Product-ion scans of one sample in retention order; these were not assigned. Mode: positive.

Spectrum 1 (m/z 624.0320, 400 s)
393.9701; 35 | 475.9926; 31 | 477.9891; 51 | 540.0050; 127 | 558.0165; 43 | 622.0298; 999.

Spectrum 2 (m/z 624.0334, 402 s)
393.9702; 37 | 475.9923; 31 | 477.9897; 46 | 540.0055; 123 | 558.0148; 37 | 622.0297; 999.

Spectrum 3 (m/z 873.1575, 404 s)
110.0696; 435 | 120.0785; 464 | 129.0999; 999 | 130.0620; 222 | 136.0728; 516 | 159.0880; 744 | 183.1456; 333 | 312.1488; 247 | 812.4173; 269 | 812.7540; 279.

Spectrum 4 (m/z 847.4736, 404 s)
110.0685; 504 | 120.0788; 539 | 129.0998; 999 | 130.0622; 249 | 136.0731; 542 | 159.0887; 464 | 167.0781; 217 | 183.1455; 221 | 213.0835; 181 | 812.7555; 200.

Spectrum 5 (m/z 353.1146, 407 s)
121.0046; 79 | 130.0099; 168 | 149.0230; 319 | 167.9966; 143 | 177.0018; 191 | 186.0073; 345 | 195.0126; 999 | 204.0179; 452 | 209.0271; 70 | 223.0428; 151.

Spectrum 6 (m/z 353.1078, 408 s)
149.0209; 999 | 176.9985; 134 | 177.0546; 114 | 186.0053; 193 | 195.0090; 359 | 204.0159; 118 | 225.0394; 120 | 243.0498; 205 | 256.9284; 200 | 269.0350; 123.

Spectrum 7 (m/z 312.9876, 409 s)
149.0199; 999 | 150.0227; 193 | 156.8873; 138 | 174.8971; 154 | 176.9735; 124 | 184.9442; 140 | 194.9814; 107 | 195.0075; 117 | 223.0460; 104 | 256.9270; 164.

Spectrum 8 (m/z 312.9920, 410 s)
97.9658; 185 | 133.9717; 177 | 149.0219; 999 | 150.0273; 143 | 176.9740; 185 | 184.9448; 143 | 195.9801; 111 | 202.8934; 164 | 203.1145; 108 | 256.9297; 120.

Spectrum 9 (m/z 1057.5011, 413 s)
110.0706; 675 | 120.0815; 813 | 129.1020; 825 | 136.0742; 677 | 159.0905; 770 | 209.1036; 571 | 237.1340; 712 | 259.0937; 851 | 391.1423; 999 | 622.0240; 632.

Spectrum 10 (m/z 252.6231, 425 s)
99.9881; 67 | 100.9385; 72 | 115.9590; 999 | 116.9627; 150 | 117.9593; 85 | 133.9691; 182 | 149.0208; 71 | 190.9672; 74 | 207.0112; 67 | 209.9502; 78.

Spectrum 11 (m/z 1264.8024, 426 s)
120.0794; 547 | 129.1034; 999 | 142.0623; 338 | 171.1459; 342 | 226.1541; 342 | 227.0988; 338 | 275.1734; 365 | 657.3664; 324 | 701.3660; 304 | 961.0269; 340.

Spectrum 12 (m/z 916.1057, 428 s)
102.0525; 295 | 110.0699; 220 | 120.0796; 579 | 129.1007; 999 | 130.0647; 227 | 130.1041; 262 | 136.0736; 420 | 157.1334; 212 | 159.0888; 600 | 213.1598; 252.

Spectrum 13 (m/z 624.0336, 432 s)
477.9884; 50 | 540.0049; 122 | 558.0161; 43 | 622.0291; 999.

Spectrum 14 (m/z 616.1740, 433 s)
168.0641; 55 | 281.1264; 74 | 356.3870; 57 | 396.2639; 61 | 434.7914; 56 | 498.1527; 84 | 557.1625; 352 | 558.1595; 68 | 559.1819; 61 | 616.1761; 999.

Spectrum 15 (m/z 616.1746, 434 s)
287.9396; 65 | 402.3372; 56 | 540.1272; 51 | 543.1457; 53 | 556.1749; 80 | 557.1626; 449 | 558.1630; 159 | 559.1650; 64 | 614.1793; 150 | 616.1764; 999.

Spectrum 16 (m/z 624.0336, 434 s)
393.9697; 33 | 477.9884; 60 | 540.0052; 123 | 558.0152; 41 | 622.0292; 999.

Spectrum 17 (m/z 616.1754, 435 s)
141.0167; 15 | 498.1499; 31 | 499.1551; 13 | 555.1648; 38 | 557.1633; 411 | 558.1635; 164 | 559.1650; 44 | 560.1660; 17 | 614.1777; 72 | 616.1758; 999.

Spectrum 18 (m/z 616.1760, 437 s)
498.1484; 42 | 499.1519; 17 | 543.1465; 16 | 555.1661; 36 | 556.1714; 15 | 557.1630; 399 | 558.1642; 184 | 559.1690; 29 | 614.1794; 75 | 616.1758; 999.

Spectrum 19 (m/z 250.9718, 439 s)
113.9645; 258 | 115.9592; 999 | 117.9582; 152 | 119.9756; 99 | 133.9699; 685 | 142.9759; 105 | 207.8844; 102 | 209.1168; 166 | 211.0056; 148 | 227.9529; 112.

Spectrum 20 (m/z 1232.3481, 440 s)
120.0869; 130 | 129.1022; 188 | 196.0632; 128 | 366.1338; 135 | 571.1749; 218 | 615.1661; 999 | 616.1718; 724 | 617.1782; 261 | 730.9104; 145 | 1232.3440; 311.

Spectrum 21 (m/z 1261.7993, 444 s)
129.1011; 460 | 136.0751; 394 | 183.1486; 411 | 204.1339; 618 | 314.1146; 631 | 326.1706; 999 | 741.3208; 391 | 794.4049; 843 | 907.4825; 419 | 1020.5728; 493.

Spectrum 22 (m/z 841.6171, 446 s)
110.0706; 337 | 120.0809; 723 | 129.1024; 999 | 136.0750; 798 | 183.1485; 233 | 244.0910; 351 | 284.1954; 268 | 315.1279; 373 | 326.1717; 276 | 794.4053; 257.

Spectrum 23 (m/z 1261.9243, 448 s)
129.1012; 634 | 136.0749; 560 | 204.1341; 477 | 314.1152; 572 | 315.1294; 555 | 326.1698; 999 | 741.3213; 480 | 794.4003; 788 | 907.4943; 571 | 1092.6099; 478.

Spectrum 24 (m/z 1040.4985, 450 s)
120.0795; 642 | 121.0843; 317 | 129.1008; 999 | 136.0759; 526 | 159.0882; 393 | 173.1057; 224 | 190.0941; 239 | 227.1732; 224 | 255.0928; 249 | 813.4305; 237.

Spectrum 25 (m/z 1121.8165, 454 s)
120.0808; 757 | 129.1001; 999 | 136.0755; 973 | 183.1509; 471 | 204.1329; 553 | 242.1504; 469 | 314.1126; 524 | 326.1684; 662 | 631.3386; 571 | 794.4023; 905.

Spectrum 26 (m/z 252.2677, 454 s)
104.0577; 116 | 115.9591; 999 | 116.9607; 147 | 117.9608; 158 | 121.0492; 166 | 133.0094; 118 | 133.9693; 477 | 134.9705; 206 | 152.9418; 167 | 184.9611; 118.

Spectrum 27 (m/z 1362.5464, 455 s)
120.0805; 234 | 302.0798; 564 | 320.0908; 413 | 415.1632; 537 | 433.1740; 520 | 484.2509; 999 | 485.2533; 191 | 562.2166; 366 | 644.2797; 400 | 761.3116; 221.

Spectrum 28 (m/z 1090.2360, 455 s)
120.0805; 541 | 258.1074; 278 | 302.0797; 999 | 320.0907; 515 | 415.1635; 557 | 433.1739; 390 | 484.2499; 808 | 562.2148; 301 | 644.2800; 655 | 772.3387; 340.

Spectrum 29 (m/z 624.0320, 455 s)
393.9691; 37 | 455.9868; 31 | 477.9885; 52 | 540.0052; 133 | 558.0150; 44 | 622.0294; 999.

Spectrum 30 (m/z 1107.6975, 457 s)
110.0735; 404 | 129.1022; 835 | 136.0746; 999 | 159.0893; 827 | 183.1487; 444 | 187.0693; 396 | 204.0852; 420 | 296.1604; 420 | 302.0837; 523 | 392.1835; 619.

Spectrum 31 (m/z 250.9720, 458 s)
113.9637; 115 | 115.9581; 999 | 116.9624; 155 | 133.9696; 219 | 134.9697; 84 | 147.1198; 82 | 152.9422; 67 | 158.9728; 63 | 185.8731; 71 | 207.0024; 94.

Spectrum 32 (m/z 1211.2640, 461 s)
120.0808; 397 | 185.1267; 412 | 284.0687; 464 | 302.0800; 947 | 320.0882; 558 | 415.1625; 779 | 433.1745; 591 | 484.2504; 999 | 562.2183; 396 | 644.2796; 580.

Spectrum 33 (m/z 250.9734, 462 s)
113.9623; 79 | 114.9631; 106 | 115.9593; 999 | 117.9576; 66 | 131.9745; 101 | 133.9691; 253 | 150.9319; 109 | 158.8626; 68 | 179.0801; 84 | 184.9637; 76.

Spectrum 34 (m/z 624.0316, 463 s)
393.9704; 33 | 475.9930; 32 | 477.9880; 47 | 540.0043; 117 | 558.0156; 44 | 622.0287; 999.

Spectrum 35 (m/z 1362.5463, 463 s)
284.0684; 410 | 302.0801; 711 | 320.0910; 540 | 415.1631; 779 | 433.1719; 518 | 484.2496; 999 | 485.2518; 311 | 562.2170; 235 | 587.2578; 277 | 644.2800; 491.

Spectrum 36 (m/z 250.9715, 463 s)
113.9656; 112 | 115.9596; 999 | 116.9609; 156 | 117.9613; 100 | 133.9689; 269 | 153.0934; 56 | 156.9846; 58 | 176.9749; 59 | 208.8916; 64 | 209.9501; 67.

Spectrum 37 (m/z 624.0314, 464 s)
393.9696; 44 | 475.9930; 32 | 477.9885; 58 | 540.0059; 130 | 558.0153; 45 | 622.0293; 999.

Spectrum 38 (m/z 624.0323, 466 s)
393.9709; 30 | 477.9878; 43 | 540.0045; 123 | 558.0155; 48 | 622.0291; 999.

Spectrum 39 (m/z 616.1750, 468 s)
165.0959; 90 | 173.1071; 84 | 217.1333; 81 | 351.9294; 95 | 364.7549; 84 | 498.1384; 84 | 557.1616; 354 | 558.1636; 115 | 614.1688; 91 | 616.1745; 999.

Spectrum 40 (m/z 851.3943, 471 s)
120.0805; 211 | 129.1016; 217 | 136.0755; 232 | 155.0777; 97 | 159.0903; 145 | 201.1225; 88 | 216.0948; 123 | 437.1928; 999 | 438.1954; 230 | 439.2075; 96.

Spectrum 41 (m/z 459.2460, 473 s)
91.0558; 138 | 119.0848; 318 | 158.9853; 132 | 214.2151; 186 | 262.0349; 136 | 300.8166; 136 | 309.9626; 145 | 324.3249; 304 | 339.1110; 134 | 459.2455; 999.

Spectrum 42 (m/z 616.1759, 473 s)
172.9488; 95 | 220.1193; 100 | 335.1656; 120 | 371.9766; 100 | 428.1973; 99 | 430.4172; 97 | 540.0079; 177 | 557.1600; 393 | 558.1622; 194 | 616.1736; 999.

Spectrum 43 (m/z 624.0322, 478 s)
475.9931; 31 | 477.9874; 52 | 540.0053; 133 | 558.0145; 45 | 622.0287; 999.

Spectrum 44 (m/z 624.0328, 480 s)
393.9696; 33 | 475.9930; 33 | 477.9875; 53 | 540.0054; 111 | 558.0156; 40 | 622.0289; 999.

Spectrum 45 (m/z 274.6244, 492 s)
124.9983; 281 | 170.9130; 225 | 184.0720; 332 | 196.9297; 713 | 206.9249; 337 | 214.9396; 596 | 237.9917; 881 | 240.0992; 191 | 252.9554; 302 | 256.0023; 999.

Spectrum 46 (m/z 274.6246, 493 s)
124.9988; 513 | 170.9144; 559 | 184.0727; 354 | 196.9285; 788 | 206.9252; 427 | 214.9406; 616 | 237.9923; 810 | 240.0993; 250 | 252.9551; 307 | 256.0023; 999.

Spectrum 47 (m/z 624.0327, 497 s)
477.9889; 48 | 540.0042; 126 | 558.0167; 33 | 622.0291; 999.

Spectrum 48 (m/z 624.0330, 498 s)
393.9695; 32 | 475.9904; 31 | 477.9890; 46 | 540.0051; 126 | 558.0150; 43 | 622.0291; 999.

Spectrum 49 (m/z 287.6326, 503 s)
124.9996; 659 | 146.9715; 228 | 181.0233; 293 | 184.0732; 765 | 196.9283; 786 | 206.9259; 239 | 214.9406; 639 | 237.9917; 911 | 240.0963; 608 | 256.0020; 999.

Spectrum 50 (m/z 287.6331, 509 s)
104.1066; 244 | 124.9998; 320 | 170.9138; 241 | 184.0726; 462 | 196.9294; 585 | 206.9244; 341 | 214.9400; 592 | 237.9919; 972 | 252.9550; 317 | 256.0028; 999.

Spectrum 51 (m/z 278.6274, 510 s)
104.1062; 780 | 112.9910; 299 | 118.9199; 175 | 136.9303; 321 | 154.9426; 187 | 162.9453; 437 | 170.9132; 224 | 180.9563; 409 | 184.0735; 999 | 228.9770; 176.

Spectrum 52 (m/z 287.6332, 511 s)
124.9992; 318 | 170.9131; 308 | 184.0728; 568 | 188.9232; 204 | 196.9289; 676 | 206.9254; 295 | 214.9394; 471 | 237.9925; 774 | 252.9554; 319 | 256.0024; 999.

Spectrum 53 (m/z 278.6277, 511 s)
104.1061; 316 | 112.9898; 297 | 124.9996; 295 | 136.9298; 344 | 154.9396; 284 | 162.9465; 254 | 170.9132; 396 | 184.0722; 999 | 198.9675; 262 | 213.9563; 297.

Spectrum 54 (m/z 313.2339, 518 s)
113.9640; 133 | 132.9690; 115 | 141.9770; 133 | 166.9450; 102 | 170.9182; 110 | 176.9748; 168 | 200.8628; 175 | 218.8701; 176 | 270.2214; 125 | 313.2338; 999.

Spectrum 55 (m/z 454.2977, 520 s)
98.9853; 34 | 155.0110; 76 | 173.0213; 32 | 239.2394; 35 | 282.2822; 216 | 283.2831; 35 | 313.2765; 999 | 314.2790; 208 | 315.2816; 39.

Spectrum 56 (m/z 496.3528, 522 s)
104.1095; 338 | 125.0025; 124 | 166.0660; 35 | 184.0789; 999 | 185.0804; 108 | 258.1151; 43 | 313.2798; 85 | 478.3386; 64 | 496.3509; 232.

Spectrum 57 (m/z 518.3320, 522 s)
104.1087; 323 | 146.9846; 185 | 184.0771; 53 | 313.2792; 208 | 314.2831; 56 | 459.2574; 999 | 460.2602; 196 | 461.2630; 36 | 478.3368; 46 | 518.3317; 133.

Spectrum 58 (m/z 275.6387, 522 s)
104.1089; 460 | 124.9995; 303 | 180.9118; 290 | 184.0779; 297 | 188.9294; 487 | 196.9336; 923 | 206.9310; 462 | 214.9437; 555 | 237.9969; 988 | 256.0079; 999.

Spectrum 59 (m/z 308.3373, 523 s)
104.1099; 541 | 112.9927; 310 | 131.0043; 272 | 131.9317; 765 | 149.9417; 359 | 162.9516; 466 | 180.9603; 319 | 184.0763; 999 | 256.0264; 292 | 308.3371; 422.

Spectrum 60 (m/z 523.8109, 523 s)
104.1088; 468 | 184.0770; 999 | 256.0081; 118 | 313.2789; 129 | 435.1675; 133 | 478.3385; 632 | 479.3425; 188 | 494.2426; 364 | 496.3493; 181 | 512.2528; 150.

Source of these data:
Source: Homo sapiens
Instrument: maXis
Method: aqueous extract, maXis
Material: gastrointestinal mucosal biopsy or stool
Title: Human dataset
